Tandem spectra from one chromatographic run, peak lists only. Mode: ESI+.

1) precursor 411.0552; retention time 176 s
    168.0860 ... 3.3
    195.0890 ... 4.6
    258.9843 ... 6.3
    260.9869 ... 3.8
    273.0041 ... 4.4
    274.0108 ... 11.8
    275.0039 ... 6.4
    276.0079 ... 20.7
    288.9748 ... 3.4
    289.0123 ... 7.4
    315.0495 ... 3.9
    317.0424 ... 4.1
    330.0695 ... 4.7
    332.0726 ... 7.7
    351.9853 ... 11.7
    352.9925 ... 4.6
    353.9846 ... 18.7
    362.0599 ... 15.6
    363.0614 ... 4.3
    364.0590 ... 12.0
    409.0563 ... 69.1
    411.0551 ... 100.0

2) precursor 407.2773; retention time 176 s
    123.0386 ... 17.7
    197.1328 ... 17.7
    258.9863 ... 42.0
    260.9817 ... 22.6
    273.0008 ... 44.7
    274.0091 ... 90.3
    274.0799 ... 19.0
    276.0041 ... 52.6
    287.0167 ... 22.1
    288.0103 ... 18.6
    289.0016 ... 48.7
    301.0388 ... 18.6
    329.2250 ... 16.4
    330.0734 ... 35.4
    333.0312 ... 18.6
    333.0616 ... 21.7
    351.9859 ... 69.5
    353.9835 ... 46.9
    362.0624 ... 100.0
    363.0592 ... 21.7
    364.0602 ... 29.2
    405.2447 ... 18.6

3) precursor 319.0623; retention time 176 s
    180.9830 ... 14.1
    223.1212 ... 11.9
    232.9887 ... 6.7
    241.1284 ... 6.9
    248.9828 ... 5.4
    259.9929 ... 11.0
    260.9734 ... 6.9
    260.9984 ... 10.1
    261.1081 ... 8.7
    261.9914 ... 38.0
    262.9958 ... 5.8
    273.0063 ... 9.6
    274.0079 ... 32.9
    275.0151 ... 13.6
    276.0063 ... 19.5
    288.1366 ... 8.3
    303.0337 ... 6.3
    317.0626 ... 96.9
    317.1485 ... 5.6
    319.0624 ... 100.0

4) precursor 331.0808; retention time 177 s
    133.1015 ... 9.0
    154.0641 ... 7.6
    188.0753 ... 4.9
    234.9836 ... 4.6
    239.9483 ... 5.9
    259.9911 ... 6.6
    261.0010 ... 5.1
    274.0093 ... 63.3
    275.0114 ... 8.3
    276.0070 ... 48.2
    277.0115 ... 6.8
    289.0117 ... 5.6
    329.1605 ... 5.1
    331.0794 ... 100.0

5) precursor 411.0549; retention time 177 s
    258.9867 ... 4.9
    260.9843 ... 6.4
    273.0016 ... 3.7
    274.0103 ... 12.8
    275.0042 ... 6.6
    276.0071 ... 16.9
    287.0167 ... 6.7
    289.0123 ... 7.7
    317.0461 ... 3.5
    330.0700 ... 4.7
    332.0688 ... 4.5
    351.9872 ... 8.4
    353.9851 ... 14.9
    354.9829 ... 4.5
    362.0622 ... 12.3
    363.0627 ... 5.4
    364.0592 ... 18.6
    409.0568 ... 73.8
    411.0554 ... 100.0

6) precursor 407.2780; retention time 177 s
    195.0914 ... 17.6
    231.9716 ... 9.9
    258.9841 ... 36.0
    259.9907 ... 16.3
    273.0009 ... 18.9
    274.0103 ... 47.0
    275.0097 ... 14.6
    276.0076 ... 25.7
    276.9980 ... 8.8
    287.0172 ... 33.9
    290.9968 ... 10.3
    315.0524 ... 13.3
    330.0716 ... 47.6
    332.0683 ... 14.6
    333.0598 ... 15.4
    351.9868 ... 71.0
    352.9940 ... 13.3
    353.9816 ... 27.3
    354.9942 ... 10.1
    362.0621 ... 100.0
    363.0602 ... 16.5
    364.0610 ... 38.2

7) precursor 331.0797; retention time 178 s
    168.0737 ... 2.4
    173.0935 ... 3.1
    179.0654 ... 3.0
    196.1008 ... 3.6
    232.9837 ... 3.7
    246.9902 ... 2.2
    247.9785 ... 2.3
    260.9798 ... 4.9
    271.0874 ... 2.3
    272.9991 ... 3.7
    274.0104 ... 38.4
    275.0143 ... 3.5
    275.7187 ... 3.2
    276.0062 ... 54.8
    277.0088 ... 5.7
    289.0168 ... 3.1
    303.1712 ... 2.8
    323.0968 ... 2.9
    331.0794 ... 100.0

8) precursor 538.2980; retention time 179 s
    105.0708 ... 2.9
    139.0360 ... 5.5
    194.0803 ... 4.5
    222.1089 ... 3.9
    223.1149 ... 3.5
    233.1521 ... 4.1
    251.1270 ... 2.9
    292.1565 ... 4.0
    305.1734 ... 3.4
    309.1657 ... 16.9
    365.1939 ... 7.4
    392.2355 ... 4.7
    432.2715 ... 7.2
    447.2702 ... 4.3
    464.3040 ... 4.7
    476.2963 ... 4.4
    508.2879 ... 13.1
    509.2913 ... 9.4
    510.2876 ... 4.8
    520.2792 ... 5.5
    524.2511 ... 3.4
    538.2985 ... 100.0

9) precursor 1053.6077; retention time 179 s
    508.2884 ... 20.1
    509.2963 ... 6.1
    520.2847 ... 9.5
    538.2982 ... 100.0
    539.2314 ... 4.8
    539.3018 ... 47.2
    540.3109 ... 7.4

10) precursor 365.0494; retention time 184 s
    182.0846 ... 4.7
    195.0887 ... 12.6
    196.0626 ... 5.2
    196.0959 ... 5.3
    197.0716 ... 4.3
    238.1446 ... 5.2
    239.1410 ... 3.3
    245.1123 ... 3.8
    251.9421 ... 4.1
    253.1321 ... 21.2
    294.9736 ... 3.9
    307.9398 ... 5.3
    307.9789 ... 27.3
    308.9810 ... 3.5
    320.9886 ... 2.7
    321.9893 ... 3.4
    322.9848 ... 2.8
    323.0074 ... 4.4
    363.2129 ... 4.0
    365.0501 ... 100.0

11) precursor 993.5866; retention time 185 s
    337.1957 ... 5.3
    466.1096 ... 7.5
    508.2875 ... 100.0
    509.2892 ... 17.1
    510.2830 ... 13.5
    524.2598 ... 12.2
    530.2676 ... 5.8
    543.1532 ... 6.0

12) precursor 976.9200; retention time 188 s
    486.9693 ... 43.9
    487.9720 ... 14.4
    488.8874 ... 4.8
    488.9655 ... 100.0
    489.9661 ... 24.0
    490.9635 ... 32.2
    491.9688 ... 12.0

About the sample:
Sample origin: Alcyonacea (coral)
Instrument: maXis 4G
Preparation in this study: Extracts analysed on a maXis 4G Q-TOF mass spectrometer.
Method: maXis 4G, LC-MS/MS
Material: coral extract
Data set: SIO coral
Keywords: coral
